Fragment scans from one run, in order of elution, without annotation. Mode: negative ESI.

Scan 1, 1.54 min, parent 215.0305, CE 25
214.969=0.5%
215.008=100.0%
215.047=0.7%
215.056=0.9%
215.125=0.7%

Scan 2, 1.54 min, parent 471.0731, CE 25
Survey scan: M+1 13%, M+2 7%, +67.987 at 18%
97.064=50.7%
102.118=20.3%
110.920=25.7%
128.958=99.9%
144.816=23.1%
159.064=28.1%
161.044=65.5%
170.171=23.4%
174.954=25.9%
218.981=100.0%
230.943=30.4%
255.231=48.8%
318.903=30.8%

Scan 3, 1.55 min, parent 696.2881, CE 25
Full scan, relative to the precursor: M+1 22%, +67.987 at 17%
87.862=14.3%
110.920=25.0%
128.958=100.0%
155.189=16.1%
227.099=41.2%
327.230=60.0%
341.069=14.5%
410.362=15.8%
552.304=70.1%
622.222=16.6%

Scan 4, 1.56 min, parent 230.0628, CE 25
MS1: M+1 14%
89.023=29.6%
99.924=18.7%
118.049=100.0%
146.064=3.4%
154.060=2.5%
173.961=2.9%
185.960=30.3%
186.036=3.4%
202.001=5.1%
230.061=18.9%

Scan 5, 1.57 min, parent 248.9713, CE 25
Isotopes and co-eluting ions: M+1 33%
112.984=12.2%
129.161=1.1%
151.024=3.9%
170.123=0.9%
180.911=4.7%
203.011=2.7%
248.971=100.0%

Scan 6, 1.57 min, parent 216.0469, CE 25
89.023=33.6%
104.034=100.0%
144.007=29.5%
216.048=30.9%

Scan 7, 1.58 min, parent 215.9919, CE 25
89.023=2.6%
104.033=5.5%
144.007=2.3%
148.042=0.6%
215.992=100.0%

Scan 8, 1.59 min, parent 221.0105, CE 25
85.028=2.7%
86.092=1.3%
89.022=1.9%
90.955=1.2%
91.090=1.2%
101.022=9.6%
110.930=1.5%
113.022=3.3%
131.033=1.9%
133.043=1.8%
145.060=2.5%
148.989=12.6%
177.032=4.0%
221.010=100.0%

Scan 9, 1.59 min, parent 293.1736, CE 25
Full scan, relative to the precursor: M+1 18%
89.023=34.2%
96.958=4.4%
112.984=8.0%
124.005=5.3%
157.010=35.9%
165.039=3.5%
173.002=20.8%
189.853=3.9%
208.952=4.3%
220.144=8.4%
221.153=45.5%
236.103=60.0%
249.183=5.5%
293.177=100.0%

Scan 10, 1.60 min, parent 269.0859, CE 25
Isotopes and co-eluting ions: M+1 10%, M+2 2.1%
89.023=100.0%

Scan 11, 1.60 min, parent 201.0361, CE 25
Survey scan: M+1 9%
89.023=100.0%
201.036=10.9%

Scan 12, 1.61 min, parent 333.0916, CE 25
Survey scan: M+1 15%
89.023=100.0%
112.984=9.2%
200.054=6.2%
243.060=31.2%
248.898=2.1%
265.146=2.1%

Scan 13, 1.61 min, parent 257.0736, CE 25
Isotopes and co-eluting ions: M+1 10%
89.023=22.7%
127.050=5.2%
144.957=7.7%
145.060=100.0%
188.947=3.6%
210.947=8.8%
228.958=4.9%
230.223=2.4%
239.163=3.3%
257.077=17.8%

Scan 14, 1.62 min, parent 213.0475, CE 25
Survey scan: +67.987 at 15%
127.050=7.6%
128.033=2.3%
145.060=100.0%
151.111=2.4%
169.085=3.5%
169.122=4.3%
195.101=2.1%
197.989=4.3%
213.051=2.2%

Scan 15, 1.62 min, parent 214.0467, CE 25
78.957=8.2%
88.039=2.1%
130.060=2.2%
140.010=38.6%
146.044=7.0%
146.064=13.3%
152.994=13.0%
154.060=3.8%
168.025=3.7%
184.971=1.9%
214.046=100.0%

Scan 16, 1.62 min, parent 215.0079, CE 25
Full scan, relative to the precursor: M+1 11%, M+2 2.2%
214.958=0.8%
215.008=100.0%
215.126=0.7%

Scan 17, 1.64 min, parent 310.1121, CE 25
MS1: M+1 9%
89.023=100.0%
100.039=5.2%
101.023=12.2%
119.033=14.9%
226.009=2.6%

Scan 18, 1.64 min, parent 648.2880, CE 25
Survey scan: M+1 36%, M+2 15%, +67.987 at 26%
93.899=12.6%
128.957=100.0%
144.882=12.3%
187.833=16.1%
232.887=12.3%
279.231=64.9%
504.310=65.3%
504.381=15.3%

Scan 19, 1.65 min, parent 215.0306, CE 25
214.958=0.6%
215.008=100.0%
215.047=0.7%
215.056=0.7%
215.126=0.6%

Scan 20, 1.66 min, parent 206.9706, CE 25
118.991=14.9%
121.028=5.0%
133.049=2.2%
161.044=17.0%
162.981=100.0%
206.971=47.3%

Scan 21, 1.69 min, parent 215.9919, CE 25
89.023=2.4%
104.034=6.4%
144.007=2.2%
215.992=100.0%

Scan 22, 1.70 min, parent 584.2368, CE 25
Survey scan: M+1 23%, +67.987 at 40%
130.979=4.2%
196.035=5.0%
214.047=7.3%
259.242=4.8%
279.066=4.2%
288.222=4.8%
303.034=4.4%
303.231=100.0%
423.158=4.9%
500.275=31.3%
584.228=19.1%

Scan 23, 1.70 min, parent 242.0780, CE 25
78.957=11.1%
89.022=3.9%
107.932=2.1%
113.122=1.8%
129.079=2.1%
130.049=2.5%
131.080=3.7%
137.853=1.9%
152.994=13.7%
167.835=2.1%
168.026=8.4%
168.041=34.2%
169.955=2.1%
171.003=2.9%
174.021=1.9%
174.087=5.0%
225.149=4.6%
242.078=100.0%

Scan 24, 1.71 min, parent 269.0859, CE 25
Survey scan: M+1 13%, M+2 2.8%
89.023=100.0%

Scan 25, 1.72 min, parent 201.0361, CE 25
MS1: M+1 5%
89.023=100.0%
139.111=2.1%
201.036=11.1%

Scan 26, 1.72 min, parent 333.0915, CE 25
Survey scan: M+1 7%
89.023=100.0%
110.023=2.1%
112.984=8.7%
200.055=5.6%
203.012=2.2%
243.060=33.4%
248.898=2.4%
265.147=3.0%

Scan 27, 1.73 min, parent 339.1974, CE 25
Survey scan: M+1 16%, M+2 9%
102.955=1.7%
156.997=1.3%
186.926=2.7%
227.003=4.0%
281.246=1.4%
339.198=100.0%

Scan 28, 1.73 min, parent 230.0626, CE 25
89.023=32.5%
90.984=2.5%
99.924=35.4%
118.049=100.0%
145.061=5.7%
157.966=2.8%
173.960=7.5%
181.895=3.7%
185.924=4.1%
185.961=53.9%
186.036=3.2%
202.001=10.5%
226.801=9.2%
230.060=20.6%

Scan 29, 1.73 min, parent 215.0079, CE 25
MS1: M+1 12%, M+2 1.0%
215.008=100.0%
215.047=0.6%
215.057=1.0%
215.126=0.5%

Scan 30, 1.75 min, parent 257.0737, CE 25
89.023=19.9%
104.952=2.9%
126.903=3.0%
127.050=4.1%
144.958=8.3%
145.060=100.0%
182.953=3.3%
188.948=6.6%
210.947=21.4%
228.958=12.5%
229.782=2.7%
239.163=3.7%

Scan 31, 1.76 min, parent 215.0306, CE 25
214.960=0.5%
214.969=0.6%
215.008=100.0%
215.047=0.6%
215.057=0.8%

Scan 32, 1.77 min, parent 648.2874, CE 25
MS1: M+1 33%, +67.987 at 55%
75.916=38.5%
128.958=100.0%
168.024=43.4%
185.980=39.2%
279.232=70.0%
450.755=47.7%
504.301=68.6%

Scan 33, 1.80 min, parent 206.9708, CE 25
118.991=17.5%
121.028=4.8%
161.044=14.3%
162.981=100.0%
206.971=44.9%

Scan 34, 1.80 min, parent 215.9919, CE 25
89.023=1.7%
104.034=4.5%
144.007=2.5%
215.992=100.0%

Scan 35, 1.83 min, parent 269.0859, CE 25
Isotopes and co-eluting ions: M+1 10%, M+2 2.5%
89.023=100.0%
119.033=2.1%

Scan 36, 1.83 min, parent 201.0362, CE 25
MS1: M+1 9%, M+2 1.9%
89.023=100.0%
139.111=2.3%
201.036=10.4%

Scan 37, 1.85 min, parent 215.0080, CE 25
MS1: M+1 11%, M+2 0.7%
214.959=0.6%
215.008=100.0%
215.047=0.6%
215.056=0.8%
215.127=0.5%

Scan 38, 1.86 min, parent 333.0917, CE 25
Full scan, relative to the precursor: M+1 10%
81.107=3.0%
89.023=100.0%
110.023=2.9%
112.984=20.0%
152.952=3.5%
180.911=4.4%
196.882=4.1%
200.056=3.6%
203.012=4.4%
218.982=3.5%
226.925=8.4%
243.060=28.5%
248.896=6.7%
265.146=9.2%
286.955=5.2%

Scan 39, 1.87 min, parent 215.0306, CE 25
214.958=0.9%
215.008=100.0%
215.047=0.6%
215.056=0.6%
215.126=0.5%

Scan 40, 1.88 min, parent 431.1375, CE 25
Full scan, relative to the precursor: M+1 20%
89.023=100.0%
97.028=6.4%
101.023=20.3%
110.927=4.5%
113.023=14.8%
119.033=6.0%
143.033=11.8%
161.043=39.0%
164.925=4.1%
179.054=25.6%
191.126=3.1%
218.980=4.2%
221.064=18.5%
227.091=11.6%
385.073=4.4%

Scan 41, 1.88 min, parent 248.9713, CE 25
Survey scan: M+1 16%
107.985=0.9%
112.984=20.5%
142.992=2.0%
146.999=1.0%
151.025=2.5%
170.998=1.0%
180.910=14.9%
198.922=1.2%
203.012=3.4%
248.971=100.0%

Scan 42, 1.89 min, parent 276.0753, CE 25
89.023=3.8%
113.023=2.9%
156.033=11.8%
168.032=2.5%
186.043=16.6%
216.054=12.4%
230.013=5.9%
276.075=100.0%

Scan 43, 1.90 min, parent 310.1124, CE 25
79.050=6.1%
89.023=100.0%
93.916=7.4%
110.919=6.2%
119.033=9.8%
181.009=6.7%
225.984=7.6%
264.017=7.6%

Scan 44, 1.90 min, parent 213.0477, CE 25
127.049=7.2%
128.034=3.1%
145.060=100.0%
151.112=2.6%
169.085=4.3%
169.121=5.5%
195.101=2.5%
197.990=5.5%
213.051=2.6%

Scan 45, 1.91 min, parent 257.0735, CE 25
87.007=3.1%
89.023=21.5%
126.903=6.3%
127.050=5.4%
144.958=22.0%
145.060=100.0%
166.957=3.4%
182.952=10.6%
188.946=13.8%
198.206=2.6%
210.948=59.9%
212.919=3.1%
228.918=2.7%
228.958=34.7%
239.163=5.7%
257.074=9.0%

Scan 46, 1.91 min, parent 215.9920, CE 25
89.023=1.2%
104.033=3.6%
144.007=1.9%
172.002=0.5%
215.992=100.0%

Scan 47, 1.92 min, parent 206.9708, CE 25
118.991=14.3%
121.028=3.7%
139.000=3.2%
161.044=16.3%
162.981=100.0%
206.971=44.8%

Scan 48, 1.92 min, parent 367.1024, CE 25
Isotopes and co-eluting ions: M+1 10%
113.023=6.7%
121.049=3.4%
145.029=4.0%
146.981=5.7%
187.040=5.0%
247.061=6.2%
277.072=6.5%
307.083=10.9%
367.103=100.0%

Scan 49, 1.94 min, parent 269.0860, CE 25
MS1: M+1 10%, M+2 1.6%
89.023=100.0%

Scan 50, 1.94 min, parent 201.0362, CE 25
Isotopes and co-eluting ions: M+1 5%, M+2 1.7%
89.023=100.0%
139.111=2.5%
201.036=10.1%

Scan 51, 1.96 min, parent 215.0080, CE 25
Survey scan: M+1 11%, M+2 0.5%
214.958=0.8%
215.008=100.0%

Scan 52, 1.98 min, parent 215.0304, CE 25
214.959=0.5%
214.969=0.5%
215.008=100.0%
215.047=0.6%
215.057=0.9%
215.126=0.6%

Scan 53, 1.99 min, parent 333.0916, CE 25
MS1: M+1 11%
89.023=100.0%
110.924=4.7%
112.984=14.6%
123.834=3.1%
124.056=3.4%
126.846=3.2%
180.911=5.1%
196.884=4.3%
200.053=3.8%
203.012=3.8%
218.982=4.1%
243.060=38.1%
248.897=6.4%
265.146=10.8%
286.954=5.2%
297.735=3.5%

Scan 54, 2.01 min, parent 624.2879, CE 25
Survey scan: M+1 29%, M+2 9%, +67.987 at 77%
101.023=34.6%
128.958=100.0%
160.152=14.9%
255.233=36.2%
480.309=63.9%
549.106=16.0%

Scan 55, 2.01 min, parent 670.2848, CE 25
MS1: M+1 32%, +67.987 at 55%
146.959=20.3%
152.185=2.1%
174.954=100.0%
197.207=2.4%
228.984=3.5%
404.009=2.2%

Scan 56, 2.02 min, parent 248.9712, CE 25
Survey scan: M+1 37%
110.927=1.1%
112.984=24.1%
142.062=1.0%
142.990=1.5%
144.886=1.1%
151.024=2.5%
180.910=19.9%
203.012=4.0%
220.904=1.6%
227.252=3.8%
248.971=100.0%

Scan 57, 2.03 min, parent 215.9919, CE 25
89.023=1.2%
104.034=3.2%
144.007=2.2%
215.991=100.0%

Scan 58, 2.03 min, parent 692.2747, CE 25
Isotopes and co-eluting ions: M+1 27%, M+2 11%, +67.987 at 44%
102.955=2.8%
112.984=100.0%
195.820=2.6%
255.230=5.1%
318.115=3.1%
417.820=3.1%
480.304=9.5%

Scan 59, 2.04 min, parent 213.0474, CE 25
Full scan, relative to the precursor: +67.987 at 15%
127.050=8.4%
128.034=2.8%
145.060=100.0%
169.085=4.9%
169.121=4.4%
195.100=2.4%
197.990=6.1%

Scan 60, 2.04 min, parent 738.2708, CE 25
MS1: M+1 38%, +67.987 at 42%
146.960=6.4%
174.954=100.0%
242.941=7.8%
261.070=3.0%
292.828=3.0%
469.571=2.8%
536.938=3.1%

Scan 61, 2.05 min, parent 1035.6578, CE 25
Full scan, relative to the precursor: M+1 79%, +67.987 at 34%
89.893=2.3%
197.197=2.8%
224.067=2.8%
255.231=36.6%
261.839=2.3%
273.753=2.3%
341.875=2.1%
397.467=2.9%
480.227=4.0%
480.306=100.0%
540.326=8.3%
990.041=2.6%

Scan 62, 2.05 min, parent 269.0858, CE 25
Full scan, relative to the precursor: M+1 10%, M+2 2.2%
89.023=100.0%

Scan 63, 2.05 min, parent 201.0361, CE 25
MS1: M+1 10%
89.023=100.0%
139.111=2.3%
201.036=10.5%

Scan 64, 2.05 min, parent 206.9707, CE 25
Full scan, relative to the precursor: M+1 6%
118.991=16.9%
121.028=3.2%
161.043=11.3%
162.981=100.0%
206.971=47.1%

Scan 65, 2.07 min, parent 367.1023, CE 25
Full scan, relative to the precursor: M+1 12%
113.023=5.3%
168.935=3.1%
187.040=7.8%
205.052=4.0%
247.061=6.9%
277.071=6.3%
307.083=12.1%
367.103=100.0%

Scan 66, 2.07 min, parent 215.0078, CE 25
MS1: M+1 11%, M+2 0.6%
214.958=0.7%
215.008=100.0%
215.047=0.6%
215.056=0.8%

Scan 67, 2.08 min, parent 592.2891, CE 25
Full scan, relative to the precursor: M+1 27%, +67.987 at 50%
96.958=100.0%
224.068=2.9%
307.261=5.4%
361.248=2.4%

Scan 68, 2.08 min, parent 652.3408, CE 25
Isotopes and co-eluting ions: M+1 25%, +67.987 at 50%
83.935=26.9%
89.022=81.4%
157.010=100.0%
203.981=22.9%
269.847=30.2%
589.445=30.0%

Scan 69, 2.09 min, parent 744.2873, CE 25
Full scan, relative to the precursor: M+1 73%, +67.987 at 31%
112.984=100.0%
164.925=8.3%
174.951=3.5%
180.971=10.8%
237.102=3.7%
248.898=15.7%
248.960=6.3%
279.818=3.6%
328.072=4.1%
344.063=3.3%

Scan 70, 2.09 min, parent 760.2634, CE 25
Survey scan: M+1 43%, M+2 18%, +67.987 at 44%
95.230=5.9%
97.162=4.9%
102.955=5.6%
112.984=100.0%
165.532=4.5%
180.971=15.0%
230.476=6.3%

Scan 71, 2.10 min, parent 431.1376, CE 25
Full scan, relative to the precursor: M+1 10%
89.023=100.0%
92.019=8.2%
97.028=9.0%
101.023=17.9%
107.112=7.3%
113.022=14.1%
161.044=50.1%
179.054=28.6%
197.232=8.4%
221.063=16.4%
230.928=12.9%

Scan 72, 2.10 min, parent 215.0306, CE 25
214.959=0.9%
215.008=100.0%

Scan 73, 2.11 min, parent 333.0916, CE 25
89.023=100.0%
112.984=9.4%
136.900=3.0%
144.884=3.0%
174.954=3.3%
176.044=3.0%
180.911=5.6%
200.055=7.6%
212.251=3.3%
216.202=3.0%
223.120=3.1%
243.060=30.7%
248.898=6.8%
265.147=13.8%
286.955=4.9%

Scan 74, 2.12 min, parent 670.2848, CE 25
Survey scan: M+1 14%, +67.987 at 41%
146.959=23.1%
174.954=100.0%

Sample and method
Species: Mus musculus
Instrument: Thermo Q Exactive Plus Orbitrap
Study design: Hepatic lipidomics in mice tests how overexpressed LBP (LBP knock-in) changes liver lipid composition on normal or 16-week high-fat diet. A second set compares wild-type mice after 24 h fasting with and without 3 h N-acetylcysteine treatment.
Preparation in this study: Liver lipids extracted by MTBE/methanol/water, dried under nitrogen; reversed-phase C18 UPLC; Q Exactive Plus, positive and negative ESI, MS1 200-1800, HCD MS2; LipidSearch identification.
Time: 16 weeks
Genotype: wild type
Method: negative mode, reversed phase C18
Treatment: normal diet
Material: liver
Project: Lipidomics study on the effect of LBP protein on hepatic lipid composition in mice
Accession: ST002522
